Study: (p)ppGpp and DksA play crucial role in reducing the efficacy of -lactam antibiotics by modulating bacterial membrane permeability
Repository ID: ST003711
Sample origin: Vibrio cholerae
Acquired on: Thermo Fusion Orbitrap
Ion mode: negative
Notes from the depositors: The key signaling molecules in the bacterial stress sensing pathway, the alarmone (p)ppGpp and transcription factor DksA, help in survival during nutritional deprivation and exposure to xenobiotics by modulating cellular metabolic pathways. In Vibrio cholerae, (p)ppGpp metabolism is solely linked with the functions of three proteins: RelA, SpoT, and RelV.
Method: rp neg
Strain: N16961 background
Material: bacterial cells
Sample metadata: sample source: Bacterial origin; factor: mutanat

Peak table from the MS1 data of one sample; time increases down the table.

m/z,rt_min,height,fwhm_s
459.8846,5.36,4.2e3,12
235.9087,5.36,4.2e3,55
179.9811,5.36,4.2e3,48
191.9315,5.36,4.1e3,25
150.9468,5.36,3.9e3,32
143.1076,5.36,3.7e3,27
98.9557,5.36,3.3e3,34
617.2243,5.36,3.2e3,20
357.8730,5.36,2.6e3,14
130.9790,5.36,2.5e3,18
232.9351,5.39,4.6e3,112
191.0197,5.39,4.5e3,14
365.8837,5.39,4.3e3,14
219.8627,5.39,4.2e3,16
334.9974,5.39,3.1e3,41
271.0702,5.42,3.6e4,7
339.0575,5.42,1.5e4,7
209.9190,5.42,7.5e3,154
90.7729,5.42,7.4e3,66
83.0500,5.42,4.0e3,21
307.8958,5.42,3.4e3,27
146.0458,5.42,3.2e3,12
142.0508,5.45,9.5e3,23
154.9327,5.45,4.6e3,46
244.9856,5.45,3.9e3,32
352.9123,5.45,3.7e3,12
139.0399,5.45,3.4e3,18
229.1559,5.48,2.7e4,7
227.1038,5.48,2.3e4,7
91.0143,5.48,1.9e4,25
91.2347,5.48,8.5e3,18
279.8568,5.48,7.4e3,73
361.8723,5.48,4.8e3,18
82.9717,5.51,3.5e4,25
384.0421,5.51,1.0e4,20
275.9062,5.51,9.7e3,117
367.0521,5.51,5.5e3,18
177.0404,5.51,4.7e3,44
267.0100,5.51,3.8e3,21
269.2124,5.51,3.3e3,37
140.0351,5.51,3.2e3,23
116.0351,5.54,2.7e4,39
346.1622,5.54,1.1e4,11
728.1527,5.54,8.4e3,7
90.7736,5.54,5.2e3,43
135.0450,5.54,5.2e3,9
199.8869,5.54,4.8e3,149
174.8287,5.54,4.6e3,32
186.8976,5.54,3.4e3,12
474.1733,5.57,3.0e4,5
558.0548,5.57,1.5e4,9
316.1516,5.57,1.1e4,14
770.1769,5.57,5.4e3,7
515.2470,5.57,4.3e3,9
227.9668,5.57,3.9e3,34
511.8531,5.57,3.6e3,36
237.9078,5.57,3.2e3,21
598.8540,5.60,4.5e3,23
146.9828,5.60,4.3e3,82
141.0189,5.60,3.2e3,16
199.8995,5.60,2.8e3,14
183.0298,5.63,2.5e4,7
819.3372,5.63,2.1e4,11
91.2349,5.63,6.9e3,36
324.9427,5.63,4.5e3,34
85.0293,5.63,4.3e3,27
155.0349,5.63,4.0e3,30
258.8191,5.63,3.1e3,14
293.1146,5.66,1.1e4,7
172.0073,5.66,8.9e3,11
196.0050,5.66,8.6e3,11
330.1672,5.66,8.5e3,13
224.9993,5.66,4.6e3,18
365.8886,5.66,4.6e3,32
289.9343,5.66,4.5e3,34
485.8872,5.66,3.3e3,16
220.1469,5.66,3.3e3,18
187.9344,5.66,3.0e3,7
306.9377,5.69,1.5e4,165
360.1779,5.69,1.2e4,7
90.9955,5.69,1.2e4,27
475.8374,5.69,4.3e3,89
90.9938,5.72,1.1e4,9
91.0116,5.72,1.1e4,21
148.0614,5.72,5.5e3,158
222.9498,5.72,4.7e3,48
400.9096,5.72,4.7e3,32
73.0293,5.72,4.5e3,78
388.8739,5.72,3.4e3,13
193.9519,5.72,3.4e3,18
200.9981,5.72,3.4e3,14
133.0141,5.75,3.8e3,11
199.8050,5.75,3.2e3,18
356.8307,5.75,2.9e3,16
74.0246,5.75,2.6e3,23
158.0822,5.78,1.6e4,172
269.8452,5.78,5.6e3,48
223.8395,5.78,4.8e3,51
143.8650,5.78,4.6e3,20
230.9000,5.78,3.7e3,18
253.8269,5.78,3.2e3,16
306.9242,5.78,3.1e3,11
122.8940,5.78,2.9e3,12
790.0665,5.81,3.4e4,9
394.5297,5.81,2.4e4,9
197.0432,5.81,1.3e4,7
136.8629,5.81,8.3e3,25
385.8738,5.81,5.1e3,18
234.9119,5.81,5.1e3,14
181.9766,5.81,3.5e3,11
125.0242,5.81,3.1e3,16
444.8915,5.81,3.1e3,12
281.8539,5.81,2.7e3,18
578.8692,5.81,2.4e3,11
808.0771,5.84,2.0e4,9
298.1774,5.84,1.9e4,9
502.2521,5.84,1.9e4,5
312.1931,5.84,1.2e4,9
115.0147,5.84,5.0e3,51
193.0354,5.84,4.6e3,112
174.8287,5.84,4.5e3,12
162.9398,5.84,3.9e3,57
182.9546,5.84,2.7e3,12
184.9159,5.87,6.3e3,91
173.1182,5.87,5.5e3,179
456.8613,5.87,4.9e3,43
76.9878,5.87,4.5e3,23
356.1830,5.87,4.0e3,7
198.9227,5.87,3.7e3,48
233.0043,5.87,3.5e3,27
169.0505,5.87,3.5e3,34
112.0038,5.87,3.4e3,44
508.8769,5.87,2.7e3,14
313.9380,5.87,2.7e3,16
592.8373,5.87,2.7e3,18
349.9123,5.90,5.0e3,60
235.9087,5.90,4.5e3,14
161.8498,5.90,4.2e3,12
181.9471,5.90,3.5e3,12
191.9314,5.90,3.1e3,16
146.9878,5.90,3.0e3,20
273.0342,5.93,9.2e3,9
179.0349,5.93,5.2e3,114
317.9515,5.93,5.1e3,35
176.9603,5.93,4.7e3,52
297.9007,5.93,3.8e3,18
361.8723,5.93,3.5e3,23
113.0002,5.93,3.0e3,12
159.9862,5.93,3.0e3,14
147.9628,5.96,1.1e4,268
114.9896,5.96,6.7e3,16
88.9879,5.96,3.5e3,12
164.0352,5.96,3.4e3,14
199.0612,5.96,2.5e3,12
138.0559,5.98,1.3e4,7
90.9924,5.98,1.2e4,14
188.9980,5.98,4.4e3,41
111.0086,5.98,4.3e3,37
267.0100,5.98,3.9e3,39
364.8781,5.98,3.8e3,21
352.9122,5.98,3.2e3,25
122.0327,5.98,2.7e3,12
269.0669,6.01,3.3e4,9
219.9516,6.01,6.8e3,204
124.0402,6.01,4.5e3,57
476.8746,6.01,2.7e3,23
101.0242,6.04,3.7e4,23
134.0471,6.04,3.3e4,121
139.0763,6.04,2.8e4,18
144.9432,6.04,5.4e3,115
85.0293,6.04,4.0e3,41
100.9334,6.07,2.9e4,80
314.2088,6.07,2.2e4,7
806.1315,6.07,1.6e4,5
259.1301,6.07,1.1e4,7
177.0404,6.07,5.5e3,71
416.8469,6.07,4.9e3,25
142.9750,6.07,3.8e3,19
453.8676,6.07,3.3e3,27
268.0440,6.07,3.3e3,14
377.0056,6.07,3.2e3,16
187.8736,6.07,3.1e3,12
130.9574,6.07,2.8e3,14
264.9346,6.10,7.0e3,142
289.8857,6.10,6.9e3,137
145.9416,6.10,4.2e3,41
365.8888,6.10,4.1e3,30
254.9897,6.10,3.3e3,25
133.0141,6.13,5.1e3,48
224.9992,6.13,4.0e3,18
184.9503,6.13,3.8e3,43
191.0137,6.13,3.7e3,34
128.8779,6.13,3.5e3,73
211.9146,6.13,3.4e3,19
241.8993,6.13,3.1e3,16
511.8530,6.16,4.5e3,96
139.0399,6.16,3.9e3,23
159.9818,6.16,3.2e3,18
150.9467,6.16,3.1e3,43
197.0432,6.19,2.5e4,7
